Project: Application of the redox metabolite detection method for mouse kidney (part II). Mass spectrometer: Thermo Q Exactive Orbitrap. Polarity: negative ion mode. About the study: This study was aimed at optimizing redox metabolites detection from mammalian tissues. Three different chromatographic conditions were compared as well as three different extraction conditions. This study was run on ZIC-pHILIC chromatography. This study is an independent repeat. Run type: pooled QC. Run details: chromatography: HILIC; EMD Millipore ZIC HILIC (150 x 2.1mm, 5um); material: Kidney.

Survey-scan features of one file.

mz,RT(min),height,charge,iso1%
241.974,3.72,6.4e5,-,-
245.982,3.72,4.9e5,-,-
790.942,3.74,4.4e7,-,-
416.947,3.74,3.2e6,1,19
793.941,3.74,3.2e6,-,-
197.982,3.74,1.3e6,-,-
87.883,3.74,1.3e6,-,-
232.993,3.74,1.2e6,-,-
230.981,3.77,2.2e6,-,-
164.989,3.77,9.0e5,-,-
261.980,3.79,6.5e6,-,-
152.989,3.79,7.7e7,-,-
275.979,3.79,2.1e7,-,-
122.991,3.79,2.1e7,-,-
110.991,3.79,9.9e6,-,-
394.987,3.79,4.6e6,1,10
308.981,3.79,3.9e6,1,20
205.986,3.79,2.8e6,-,-
244.973,3.79,2.3e6,-,-
199.983,3.79,2.2e6,-,-
135.986,3.79,2.0e6,-,-
351.979,3.79,1.9e6,-,-
398.956,3.79,1.8e6,-,-
352.971,3.79,1.6e6,-,-
162.002,3.79,1.3e6,-,-
124.987,3.79,1.0e6,-,-
228.979,3.79,8.5e5,-,-
226.008,3.79,6.1e5,-,-
432.921,3.79,6.0e5,-,-
398.967,3.81,1.6e6,-,-
257.981,3.82,9.7e8,1,13
138.986,3.82,1.3e8,1,7
229.986,3.82,9.6e7,1,13
169.992,3.82,4.0e7,-,-
196.979,3.82,3.5e7,-,-
153.997,3.82,2.5e7,1,8
273.976,3.82,1.8e7,1,16
791.945,3.82,1.6e7,1,57
200.018,3.82,7.3e6,-,-
227.005,3.82,5.5e6,-,-
242.982,3.82,4.7e6,-,-
232.973,3.82,4.6e6,-,-
197.481,3.82,4.1e6,-,-
213.992,3.82,4.0e6,-,-
228.013,3.82,3.9e6,-,-
107.991,3.82,3.5e6,-,-
261.973,3.82,2.5e6,-,-
138.020,3.82,2.4e6,-,-
277.975,3.82,2.2e6,-,-
98.743,3.82,1.8e6,-,-
305.970,3.82,1.5e6,-,-
87.885,3.82,1.4e6,-,-
227.202,3.82,1.3e6,-,-
134.007,3.82,1.1e6,-,-
175.010,3.82,1.1e6,-,-
304.978,3.84,2.6e6,-,-
321.985,3.84,2.3e6,-,-
261.518,3.84,5.2e5,-,-
261.510,3.84,4.6e5,-,-
394.965,3.84,1.1e9,1,16
306.985,3.84,4.1e7,1,13
197.987,3.84,3.9e7,1,8
153.992,3.84,6.1e6,-,-
199.010,3.84,4.8e6,-,-
260.993,3.84,2.8e6,-,-
171.988,3.84,2.4e6,-,-
123.994,3.84,1.9e6,-,-
276.988,3.84,1.7e6,-,-
256.974,3.84,1.3e6,-,-
174.002,3.84,8.3e5,-,-
76.970,3.84,7.9e5,-,-
262.983,3.84,7.9e5,-,-
111.994,3.84,7.8e5,-,-
277.995,3.84,7.2e5,-,-
257.996,3.86,5.9e6,-,-
303.974,3.87,1.4e7,-,-
260.980,3.87,1.3e7,-,-
154.985,3.87,4.6e6,-,-
124.994,3.87,3.2e6,-,-
159.985,3.87,2.9e6,-,-
215.995,3.87,1.9e6,-,-
151.981,3.87,1.4e6,-,-
139.985,3.87,1.2e6,-,-
794.940,3.87,1.2e6,-,-
813.927,3.87,1.1e6,-,-
253.218,3.87,6.7e5,-,-
154.963,3.87,6.6e5,-,-
261.989,3.87,6.3e5,-,-
350.975,3.89,1.4e7,-,-
172.023,3.89,3.2e6,-,-
170.995,3.89,3.0e6,-,-
276.982,3.89,2.1e6,-,-
203.995,3.89,2.1e6,-,-
225.997,3.89,1.2e6,-,-
177.979,3.89,1.1e6,-,-
395.015,3.89,6.7e5,-,-
243.985,3.89,4.4e5,-,-
275.972,3.91,1.6e6,-,-
229.959,3.91,1.8e6,-,-
204.979,3.91,1.6e6,-,-
233.981,3.91,1.5e6,-,-
197.982,3.91,1.5e6,-,-
155.993,3.91,1.3e6,-,-
258.091,3.91,8.5e5,-,-
229.016,3.91,6.3e5,-,-
394.992,3.94,5.7e6,-,-
394.944,3.94,4.0e6,-,-
257.970,3.94,3.6e6,-,-
812.923,3.94,2.2e6,-,-
216.979,3.94,1.5e6,-,-
193.008,3.96,7.2e5,-,-
309.985,3.96,5.9e5,-,-
283.264,3.99,6.0e5,-,-
226.009,3.99,5.5e5,-,-
103.004,4.01,9.0e5,-,-
103.040,4.01,6.8e5,-,-
394.931,4.04,1.1e6,-,-
325.185,4.04,5.7e5,-,-
256.237,4.04,5.0e5,-,-
94.981,4.06,9.6e6,-,-
111.020,4.06,2.0e6,-,-
75.009,4.06,1.6e6,-,-
227.202,4.06,8.9e5,-,-
199.170,4.06,7.8e5,-,-
166.054,4.09,6.4e5,-,-
115.076,4.09,6.2e5,-,-
189.034,4.11,1.1e6,-,-
171.139,4.13,4.3e5,-,-
134.047,4.16,2.3e6,-,-
132.012,4.16,5.6e5,-,-
100.986,4.18,1.1e6,-,-
91.022,4.18,5.2e5,-,-
96.977,4.18,4.8e5,-,-
311.169,4.18,4.6e5,1,32
94.981,4.31,1.1e7,-,-
218.103,4.31,1.6e6,-,-
76.970,4.31,7.6e5,-,-
181.992,4.31,6.9e5,-,-
253.217,4.41,4.5e5,-,-
100.986,4.45,1.2e6,-,-
143.108,4.45,1.0e6,-,-
95.980,4.45,6.0e5,-,-
758.970,4.53,7.8e5,1,34
425.989,4.53,4.3e5,1,15
362.993,4.55,8.5e6,1,16
228.013,4.55,3.7e6,1,13
275.013,4.55,3.5e6,-,-
272.002,4.55,2.6e6,1,16
237.124,4.55,4.5e5,-,-
94.981,4.58,9.9e6,-,-
198.015,4.58,7.8e5,-,-
276.017,4.60,4.4e5,1,11
167.005,4.70,8.6e5,1,9
129.019,4.73,9.1e5,1,7
143.108,4.75,8.3e5,-,-
103.040,4.80,9.7e5,-,-
335.017,4.80,7.0e5,-,-
89.024,4.90,3.3e6,-,-
164.072,4.90,1.7e6,1,9
103.040,4.90,9.9e5,1,6
306.058,4.92,2.3e6,-,-
111.020,4.93,6.9e6,1,5
243.062,4.93,8.6e5,1,9
265.044,4.93,5.9e5,-,-
89.024,5.05,4.2e7,1,2
76.970,5.08,7.3e5,-,-
135.971,5.13,8.3e5,-,-
199.038,5.13,5.3e5,-,-
94.981,5.15,9.7e6,-,-
187.042,5.15,1.2e6,-,-
89.024,5.18,5.0e7,1,3
200.020,5.18,7.6e5,-,-
129.019,5.18,6.7e5,-,-
143.108,5.20,7.8e5,-,-
100.986,5.23,1.2e6,-,-
135.031,5.25,6.3e6,1,6
89.024,5.30,5.3e7,-,-
157.013,5.30,9.1e5,-,-
90.028,5.38,1.0e6,-,-
147.030,5.38,6.5e5,-,-
274.000,5.40,6.9e5,1,17
364.991,5.43,2.5e6,-,-
135.971,5.43,7.9e5,-,-
89.024,5.48,1.2e7,-,-
143.108,5.50,7.6e5,-,-
128.035,5.55,1.5e6,-,-
253.093,5.58,6.1e5,1,10
193.072,5.60,6.2e6,1,8
130.087,5.60,2.7e6,1,7
173.009,5.63,1.8e6,1,7
94.981,5.70,7.7e6,-,-
143.108,5.72,6.9e5,-,-
160.062,5.80,9.3e5,-,-
94.981,5.82,8.4e6,-,-
128.035,5.82,7.9e6,1,6
89.024,5.85,1.0e6,-,-
129.019,5.87,2.0e6,-,-
100.986,5.87,1.1e6,-,-
289.055,5.87,7.2e5,1,10
320.063,5.87,6.9e5,1,13
135.971,5.90,7.3e5,-,-
136.035,5.90,4.5e5,-,-
267.073,5.92,8.2e6,-,-
89.024,5.92,9.4e5,-,-
135.031,5.95,8.4e6,-,-
143.108,5.95,7.0e5,-,-
116.072,5.95,5.9e5,-,-
268.077,5.97,8.6e5,-,-
94.981,5.97,9.0e6,-,-
142.999,5.97,4.6e5,-,-
111.009,5.97,4.6e5,1,10
130.087,6.00,1.3e6,-,-
91.022,6.02,5.1e5,-,-
94.981,6.05,8.9e6,-,-
135.971,6.05,7.5e5,-,-
76.970,6.05,6.9e5,-,-
142.999,6.05,5.3e5,-,-
121.030,6.05,4.4e5,-,-
190.036,6.07,5.3e5,-,-
116.072,6.10,9.9e5,1,5
236.005,6.10,5.6e5,-,-
94.981,6.12,8.5e6,-,-
178.072,6.12,9.0e5,1,7
143.108,6.12,6.9e5,-,-
100.986,6.14,1.1e6,-,-
89.024,6.14,6.6e5,-,-
147.030,6.14,6.5e5,-,-
148.044,6.14,5.6e5,1,6
94.981,6.17,8.2e6,-,-
129.019,6.17,3.2e6,-,-
254.015,6.17,2.9e6,-,-
347.026,6.17,7.2e5,1,16
111.009,6.17,5.6e5,1,7
226.996,6.19,4.8e5,-,-
203.083,6.19,6.3e5,1,14
187.025,6.22,2.4e6,1,8
124.991,6.22,5.8e5,-,-
143.108,6.29,6.9e5,-,-
166.054,6.32,5.0e5,-,-
94.981,6.39,8.4e6,-,-
100.986,6.42,1.0e6,-,-
135.971,6.42,7.0e5,1,3
185.022,6.49,2.1e6,1,5
91.022,6.52,5.2e5,-,-
76.970,6.54,5.7e5,-,-
95.980,6.57,4.6e5,-,-
129.019,6.62,4.3e6,1,6
135.971,6.62,6.9e5,-,-
191.020,6.64,6.3e6,1,7
100.986,6.72,1.1e6,-,-
163.061,6.72,7.1e5,1,6
76.970,6.74,6.0e5,-,-
151.026,6.82,7.6e6,1,6
143.108,6.84,6.5e5,-,-
94.981,6.87,8.1e6,-,-
147.030,6.89,5.0e5,-,-
116.072,6.92,5.6e5,-,-
152.996,6.94,1.7e6,-,-
95.980,6.97,4.4e5,-,-
116.072,7.02,9.3e5,-,-
100.986,7.04,1.0e6,-,-
116.072,7.09,8.8e5,-,-
94.981,7.12,7.6e6,-,-
448.021,7.12,5.3e5,-,-
447.018,7.16,2.9e6,-,-
391.572,7.22,7.1e5,2,34
153.997,7.24,1.3e6,1,9
784.155,7.24,7.4e5,1,36
166.054,7.24,4.9e5,-,-
105.019,7.29,2.0e6,1,4
206.031,7.29,6.8e5,1,8
441.057,7.32,4.8e5,2,36
143.108,7.37,6.7e5,-,-
172.958,7.39,1.3e6,-,-
355.074,7.42,5.2e5,-,-
94.981,7.44,7.2e6,-,-
180.067,7.52,7.4e5,1,12
190.036,7.54,8.6e5,-,-
94.981,7.59,7.4e6,-,-
130.015,7.62,6.2e5,-,-
173.009,7.64,2.2e6,1,7
94.981,7.74,7.4e6,-,-
374.013,7.74,1.4e6,-,-
96.970,7.82,9.5e5,-,-
208.935,7.82,5.2e5,-,-
226.996,7.84,3.1e6,1,8
103.004,7.84,2.8e6,-,-
167.021,7.84,2.3e6,1,6
163.025,7.87,1.6e7,1,6
331.053,7.89,9.8e5,1,10
355.052,7.89,7.0e5,1,17
307.048,7.94,7.7e5,1,11
222.098,7.94,7.5e5,1,11
101.024,7.94,7.1e5,-,-
143.108,7.97,7.3e5,-,-
165.040,7.99,2.1e6,1,5
98.967,7.99,4.2e5,-,-
96.970,8.01,1.2e6,-,-
309.046,8.01,5.0e5,1,17
278.056,8.03,6.2e5,-,-
129.019,8.04,1.3e6,-,-
327.057,8.04,8.7e5,-,-
106.996,8.04,7.2e5,1,6
184.961,8.04,4.5e5,-,-
239.004,8.04,4.3e5,-,-
316.991,8.06,1.6e7,1,11
135.030,8.06,3.8e7,1,5
197.987,8.06,7.8e6,1,8
279.053,8.06,2.5e6,1,11
153.997,8.06,1.1e6,1,10
100.986,8.06,9.0e5,-,-
338.973,8.06,8.6e5,1,14
383.115,8.06,4.3e5,-,-
94.981,8.11,7.3e6,-,-
281.051,8.11,1.6e6,-,-
245.043,8.13,7.4e5,1,9
145.014,8.19,1.7e7,1,5
572.081,8.21,7.5e5,1,24
100.986,8.29,9.7e5,-,-
190.036,8.29,8.7e5,-,-
139.985,8.31,6.2e5,-,-
181.072,8.36,5.0e6,1,7
174.041,8.36,6.8e5,1,7
172.958,8.41,1.3e6,-,-
76.970,8.41,5.9e5,-,-
139.985,8.44,1.7e6,-,-
90.971,8.44,4.5e5,-,-
143.108,8.46,6.6e5,-,-
239.115,8.49,5.0e5,1,11
89.024,8.54,7.6e5,-,-
147.030,8.56,9.5e5,-,-
139.985,8.61,2.6e6,-,-
195.051,8.66,4.5e6,1,6
165.040,8.69,2.7e6,1,6
113.024,8.69,8.1e5,-,-
118.051,8.69,7.4e5,-,-
215.033,8.69,7.0e5,-,-
298.114,8.69,5.1e5,-,-
89.024,8.71,1.2e6,1,4
179.056,8.71,1.0e6,1,8
119.035,8.71,4.7e5,-,-
101.024,8.74,9.6e5,-,-
254.015,8.74,7.8e5,-,-
154.062,8.76,1.6e6,1,7
332.076,8.76,5.6e5,-,-
383.047,8.76,4.2e5,1,20
94.981,8.79,7.3e6,-,-
664.119,8.79,6.0e5,1,35
331.072,8.83,5.1e6,-,-
87.009,8.83,6.0e5,-,-
363.074,8.85,5.0e5,-,-
94.981,8.86,7.0e6,-,-
115.004,8.88,3.2e6,-,-
367.052,8.91,3.6e6,-,-
175.016,8.91,2.1e6,-,-
373.039,8.91,8.8e5,1,25
294.029,8.91,6.8e5,-,-
91.022,8.93,6.9e5,-,-
175.038,8.93,4.4e5,-,-
124.007,8.96,2.2e7,-,-
129.019,8.96,2.9e6,-,-
175.032,8.96,1.6e6,-,-
88.040,8.96,1.6e6,-,-
130.062,8.96,1.0e6,-,-
368.056,8.96,5.8e5,-,-
175.011,8.96,5.1e5,-,-
365.036,8.96,4.5e5,-,-
175.032,8.98,2.5e6,-,-
175.014,8.98,8.3e5,-,-
119.035,8.98,5.8e5,-,-
121.030,8.98,5.3e5,-,-
192.988,8.98,5.0e5,-,-
115.004,9.01,5.4e6,-,-
125.018,9.01,6.2e5,-,-
112.988,9.01,4.3e5,-,-
318.096,9.03,2.8e7,1,10
171.007,9.03,1.9e7,1,4
432.128,9.03,4.6e6,1,19
256.095,9.03,4.1e6,-,-
197.022,9.03,3.3e6,-,-
381.111,9.03,2.8e6,1,13
113.024,9.03,1.0e6,-,-
197.007,9.03,1.0e6,-,-
608.160,9.03,6.3e5,-,-
226.049,9.03,5.9e5,-,-
85.030,9.03,4.9e5,-,-
428.110,9.03,4.6e5,1,6
351.057,9.05,2.5e7,1,15
175.025,9.05,4.2e8,1,7
346.056,9.05,2.7e7,1,13
522.088,9.05,3.0e6,1,20
71.014,9.05,9.1e5,-,-
87.009,9.08,1.2e6,-,-
557.143,9.08,6.6e5,1,17
603.159,9.08,4.7e5,-,-
322.022,9.10,9.1e5,-,-
359.043,9.10,1.0e7,1,13
300.040,9.10,7.5e6,1,9
174.017,9.10,5.9e6,-,-
175.033,9.10,2.9e6,-,-
